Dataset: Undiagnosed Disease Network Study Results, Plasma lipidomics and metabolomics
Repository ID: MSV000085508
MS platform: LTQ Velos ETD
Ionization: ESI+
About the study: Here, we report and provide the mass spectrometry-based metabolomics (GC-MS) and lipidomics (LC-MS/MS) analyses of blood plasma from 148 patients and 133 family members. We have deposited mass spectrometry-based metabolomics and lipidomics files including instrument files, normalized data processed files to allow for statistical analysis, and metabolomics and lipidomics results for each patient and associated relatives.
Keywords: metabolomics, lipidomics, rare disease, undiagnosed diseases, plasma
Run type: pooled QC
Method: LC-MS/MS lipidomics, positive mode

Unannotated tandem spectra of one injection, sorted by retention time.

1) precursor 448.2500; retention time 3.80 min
strong (>30%): 430.400 431.321
medium (5-30%): 97.045 99.081 109.128 113.042 115.061 123.105 141.185 157.029 169.063 187.051 318.206 371.175 385.240 403.098 413.327 429.411

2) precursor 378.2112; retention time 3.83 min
strong (>30%): 97.025 99.023 101.026 113.016 115.026 157.070 248.036 360.249 361.175
medium (5-30%): 85.023 95.098 111.145 123.080 137.135 141.160 142.179 231.157 343.133

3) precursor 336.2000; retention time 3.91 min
strong (>30%): 318.252 319.211
medium (5-30%): 97.122 115.069 131.144 179.133 222.234 236.240 269.260 276.213 277.304 278.312 290.245 294.253 301.198
weak (<5%): 206.149 273.270 291.172

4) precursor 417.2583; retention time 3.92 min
strong (>30%): 401.256
medium (5-30%): 97.056 99.082 113.102 123.058 157.050 341.335 355.275 358.352 373.343 383.214 400.419
weak (<5%): 109.105 139.150 169.077 195.157 288.090 340.661

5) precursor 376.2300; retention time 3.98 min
strong (>30%): 99.027 157.051 341.198 359.209
medium (5-30%): 97.062 109.125 111.077 113.008 115.058 123.129 141.035 169.146 299.086 340.336 358.328
weak (<5%): 171.082 301.221 316.186

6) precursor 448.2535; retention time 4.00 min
strong (>30%): 318.153 413.335 430.515 431.357
medium (5-30%): 97.096 99.041 101.040 109.078 111.143 113.060 115.073 123.082 157.119 169.102 187.082 371.227 392.172 429.423

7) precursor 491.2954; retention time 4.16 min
strong (>30%): 474.385 475.217 491.301
medium (5-30%): 111.123 112.990 115.054 123.037 157.023 248.186 362.283 415.149 432.323 456.470 457.199 473.347
weak (<5%): 124.992 181.064 431.474

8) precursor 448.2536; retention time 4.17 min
strong (>30%): 169.104 318.304 413.244 430.356 431.238
medium (5-30%): 97.116 99.001 101.103 109.131 113.041 115.056 123.029 141.141 157.064 204.188 371.324 392.157 429.333

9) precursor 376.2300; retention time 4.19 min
strong (>30%): 99.021 157.058 341.095 359.159
medium (5-30%): 111.151 113.130 115.126 123.156 132.161 133.133 141.145 169.108 299.203 313.154 316.213 357.391 358.349 376.228

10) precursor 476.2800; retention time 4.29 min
strong (>30%): 459.257
medium (5-30%): 113.061 123.125 157.149 346.338 399.236 441.267 457.412 458.373
weak (<5%): 141.127 169.178 181.172 303.280 416.250 418.242 425.246 431.387 440.532

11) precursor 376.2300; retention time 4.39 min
strong (>30%): 99.048 157.062 341.196 358.393 359.172
medium (5-30%): 97.046 111.044 113.143 115.110 125.104 141.137 169.099 299.264 316.124 320.991
weak (<5%): 171.162 313.225 357.281

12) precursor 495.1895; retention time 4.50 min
strong (>30%): 439.151
medium (5-30%): 369.204
weak (<5%): 195.092 313.122 383.052 435.259 439.838 477.344

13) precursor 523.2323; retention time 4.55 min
strong (>30%): 393.266 463.338 465.188 491.391 504.396 505.316
medium (5-30%): 279.180 291.222 293.199 309.172 351.231 363.195 409.253 423.249 435.350 477.388 487.389 506.309

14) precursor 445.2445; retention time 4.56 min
strong (>30%): 427.266 428.332
medium (5-30%): 183.117 313.074 325.206 329.326 347.146 357.222 381.285 385.315 387.342 399.325 400.290 401.241 409.434 410.395 429.238 436.829

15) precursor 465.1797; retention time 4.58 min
strong (>30%): 387.176 433.128
medium (5-30%): 409.150 447.284
weak (<5%): 293.146 331.173 335.225 351.277 365.193 377.151 405.210 407.114 408.224 419.250 429.302 433.787 446.359 448.126

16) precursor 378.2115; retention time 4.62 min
strong (>30%): 97.051 99.041 101.104 111.072 113.034 115.122 123.127 140.977 157.028 248.104 343.211 360.261 361.245
medium (5-30%): 95.114 109.057 142.116 311.209 359.337

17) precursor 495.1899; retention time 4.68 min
strong (>30%): 195.041 313.119 369.182 439.127 495.189
medium (5-30%): 127.015 165.031 179.046 181.026 209.057 283.109 383.065
weak (<5%): 175.015 189.031 227.046 245.093 257.057 339.171

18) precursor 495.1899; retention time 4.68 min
strong (>30%): 439.118
medium (5-30%): 369.159
weak (<5%): 195.026 313.230 365.106 383.031 407.264 435.265 476.453 477.294

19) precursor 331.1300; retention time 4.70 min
strong (>30%): 175.017 231.085 275.041
medium (5-30%): 83.067 181.005 227.058 313.210 314.200
weak (<5%): 101.073 177.148 199.218 253.134 254.995 271.265 273.260 285.317 301.189 312.354

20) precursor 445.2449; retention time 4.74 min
strong (>30%): 427.297 428.243
medium (5-30%): 223.081 255.083 313.298 357.239 381.186 385.213 387.301 389.242 399.426 400.411 401.138 408.937 410.333 426.247 429.080 436.665

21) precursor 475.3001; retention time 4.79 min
strong (>30%): 459.298
medium (5-30%): 111.039 112.993 123.147 157.107 215.188 346.225 399.351 441.274 457.340 458.499
weak (<5%): 181.161 329.252 401.232 409.328 416.317 420.312 425.205

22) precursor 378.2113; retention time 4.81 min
strong (>30%): 97.073 99.062 101.118 113.110 115.117 157.056 248.008 360.311 361.256
medium (5-30%): 85.103 109.132 123.148 137.122 141.147 155.182 231.222 318.207 343.218

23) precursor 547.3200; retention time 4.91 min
strong (>30%): 417.267 529.451 530.345
medium (5-30%): 443.405 447.327 449.101 459.393 473.343 485.450 487.353 489.394 501.386 503.277 511.339 512.373 528.587 538.260 539.133

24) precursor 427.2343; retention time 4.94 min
strong (>30%): 315.234 409.306
medium (5-30%): 123.072 180.980 183.095 185.125 237.159 239.183 269.245 295.175 297.174 339.177 353.061 367.334 369.231 381.262 391.293 410.309

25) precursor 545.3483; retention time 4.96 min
strong (>30%): 485.110 527.227 528.254
medium (5-30%): 239.238 325.169 341.160 355.167 415.302 447.126 455.189 457.127 468.497 469.278 471.170 486.258 487.261 509.289 510.282

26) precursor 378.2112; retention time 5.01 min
strong (>30%): 97.130 99.046 101.087 113.055 115.033 123.089 141.104 157.175 248.129 360.235 361.162
medium (5-30%): 95.100 111.061 142.142 155.148 171.218 343.150 359.441

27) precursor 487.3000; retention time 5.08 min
strong (>30%): 375.171
medium (5-30%): 319.109 431.234

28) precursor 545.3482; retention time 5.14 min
strong (>30%): 415.239 485.269 487.296 527.242 528.321
medium (5-30%): 267.173 399.198 449.347 450.144 455.461 457.422 468.252 469.488 489.004 499.292 509.342 510.364 513.361

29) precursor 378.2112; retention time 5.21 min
strong (>30%): 97.085 99.118 111.110 113.045 115.060 123.070 157.114 248.234 360.256 361.296
medium (5-30%): 85.109 109.108 141.134 142.139 155.061 231.181 318.293 343.314

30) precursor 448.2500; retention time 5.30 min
strong (>30%): 318.147 430.377 431.234
medium (5-30%): 97.073 99.049 109.096 111.049 113.131 115.071 123.089 141.078 157.172 169.103 187.192 371.230 393.014 413.324 429.423

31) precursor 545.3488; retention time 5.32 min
strong (>30%): 536.215 536.906
medium (5-30%): 321.987 343.941 485.229 527.221 528.266
weak (<5%): 277.922 300.332 366.122 413.448 415.204 466.444 468.395 469.363 486.556 509.489 510.496

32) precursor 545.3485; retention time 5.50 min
strong (>30%): 415.326 469.322 510.387 526.772 527.490 528.280 536.645
medium (5-30%): 234.100 281.136 300.167 447.221 457.295 478.311 485.323 487.319 503.168 509.463 513.208

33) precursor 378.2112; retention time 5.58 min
strong (>30%): 99.040 101.018 112.962 115.057 141.061 157.169 248.174 360.304 361.212
medium (5-30%): 95.114 123.098 137.151 155.116 318.279 320.253 327.171 343.277 359.676

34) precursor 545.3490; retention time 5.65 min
strong (>30%): 272.225 273.249
medium (5-30%): 274.252 485.392 509.559 510.301 527.345 528.365
weak (<5%): 237.144 269.324 331.754 342.241 363.318 411.452 415.351 458.179 474.267 487.530

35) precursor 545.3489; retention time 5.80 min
strong (>30%): 527.318 528.345
medium (5-30%): 253.179 269.059 272.294 273.193 313.211 359.272 385.353 399.243 415.143 471.380 485.435 487.291 499.391 501.553 510.314 536.838

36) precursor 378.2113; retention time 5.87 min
strong (>30%): 97.077 99.100 101.119 113.046 115.041 157.112 248.242 360.235 361.171
medium (5-30%): 109.062 111.130 123.127 136.967 141.069 142.139 155.000 318.247 322.238

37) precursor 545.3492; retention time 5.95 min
strong (>30%): 415.348 487.224 509.234 526.254 527.436 528.282
medium (5-30%): 243.295 253.282 325.238 340.359 355.336 399.292 447.170 457.304 471.050 485.305 510.348 536.536

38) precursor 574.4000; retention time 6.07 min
strong (>30%): 539.470 556.445 557.361
medium (5-30%): 123.157 141.183 269.209 383.214 401.330 481.265 487.436 497.403 511.303 514.508 515.404 529.408 538.722 555.460 565.324

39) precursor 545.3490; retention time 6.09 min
strong (>30%): 487.314 526.299 527.487 528.498
medium (5-30%): 181.136 184.113 278.724 312.100 328.183 343.096 384.419 394.298 413.294 415.343 431.243 432.142 457.498 536.503

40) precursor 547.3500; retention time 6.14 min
strong (>30%): 487.397 529.384 530.309
medium (5-30%): 373.370 417.266 433.225 447.338 452.285 459.375 485.480 488.492 489.395 501.429 511.706 512.467 528.498 538.501 541.196

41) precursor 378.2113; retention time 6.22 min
strong (>30%): 99.033 101.118 113.120 115.062 157.070 248.134 360.282 361.244
medium (5-30%): 111.136 131.047 141.150 155.134 195.238 290.301 318.076 332.254 343.260 359.339

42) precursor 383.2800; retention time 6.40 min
strong (>30%): 271.149
medium (5-30%): 365.261
weak (<5%): 137.172 253.091 271.801 295.192 323.214 337.252 347.270

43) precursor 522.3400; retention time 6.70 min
strong (>30%): 184.073 185.077
medium (5-30%): 186.077
weak (<5%): 104.107 105.110 124.999 504.333

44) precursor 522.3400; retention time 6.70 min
strong (>30%): 184.096 185.049 504.362
medium (5-30%): 186.056 503.484
weak (<5%): 124.992 486.446 502.420 505.237

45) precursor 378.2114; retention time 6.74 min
strong (>30%): 101.065 115.062 156.989 248.178 360.309 361.146
medium (5-30%): 85.101 109.145 123.102 137.152 141.108 142.173 155.159 292.225 318.374 332.348 343.178 359.311

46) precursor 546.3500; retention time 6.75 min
strong (>30%): 104.107 184.073 546.344
medium (5-30%): 105.110 185.077 186.077 527.332 528.334
weak (<5%): 125.000 133.086 258.110

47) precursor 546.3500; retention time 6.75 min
strong (>30%): 527.369
medium (5-30%): 184.076 185.078 528.336 529.351
weak (<5%): 186.153

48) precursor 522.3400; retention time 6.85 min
strong (>30%): 503.393 504.226
medium (5-30%): 184.155 185.108
weak (<5%): 186.095

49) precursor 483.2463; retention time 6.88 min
strong (>30%): 104.107 184.073 483.248
medium (5-30%): 146.982 337.273 464.313
weak (<5%): 105.110 125.000 185.077 258.110 299.258 359.256 405.240 439.221 465.316

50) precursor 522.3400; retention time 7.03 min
strong (>30%): 504.419
medium (5-30%): 184.076 185.115 461.232 503.508
weak (<5%): 186.090 468.450 485.498 486.452 502.411 505.366

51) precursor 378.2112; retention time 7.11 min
strong (>30%): 99.132 157.129 360.431 361.210
medium (5-30%): 109.111 111.082 113.103 115.089 123.050 141.146 142.181 151.177 155.156 248.298 318.195 343.271 363.303 369.303

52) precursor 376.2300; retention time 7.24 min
strong (>30%): 99.025 157.015 341.251 358.326 359.154
medium (5-30%): 97.063 101.125 111.100 113.102 115.100 123.097 141.144 169.082 255.179 299.273 316.224 317.277 357.412

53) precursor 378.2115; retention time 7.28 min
strong (>30%): 97.070 99.077 111.076 113.063 115.071 123.088 141.110 360.275 361.275
medium (5-30%): 101.074 157.163 195.183 248.247 290.332 318.282 320.286 332.328 343.330

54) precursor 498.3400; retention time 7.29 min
strong (>30%): 184.073 185.077 186.077
weak (<5%): 104.107 105.110 480.333 498.347

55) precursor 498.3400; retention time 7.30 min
strong (>30%): 184.057 185.083 479.412 480.407
medium (5-30%): 186.100 478.511
weak (<5%): 104.141 125.080 481.329

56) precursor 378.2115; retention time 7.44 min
strong (>30%): 97.081 99.010 115.058 157.066 248.162 360.327 361.206
medium (5-30%): 101.123 123.086 137.049 141.125 142.145 155.156 231.079 318.280 342.290 343.222 359.377

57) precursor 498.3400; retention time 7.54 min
strong (>30%): 104.107 184.073 185.077
medium (5-30%): 105.110 186.077 480.334 498.345
weak (<5%): 124.999 314.277 315.280 479.331

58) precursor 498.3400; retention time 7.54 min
strong (>30%): 479.401
medium (5-30%): 104.118 184.130 185.103 480.367
weak (<5%): 105.144 186.120

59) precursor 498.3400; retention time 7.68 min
strong (>30%): 104.107 184.073 185.077
medium (5-30%): 105.110 186.077 480.334 498.345
weak (<5%): 106.110 125.000 258.109 259.113 314.277 315.280 479.326

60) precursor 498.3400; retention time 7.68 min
strong (>30%): 184.091 479.420 480.381
medium (5-30%): 104.123 185.065 186.066
weak (<5%): 105.110 478.346 481.347
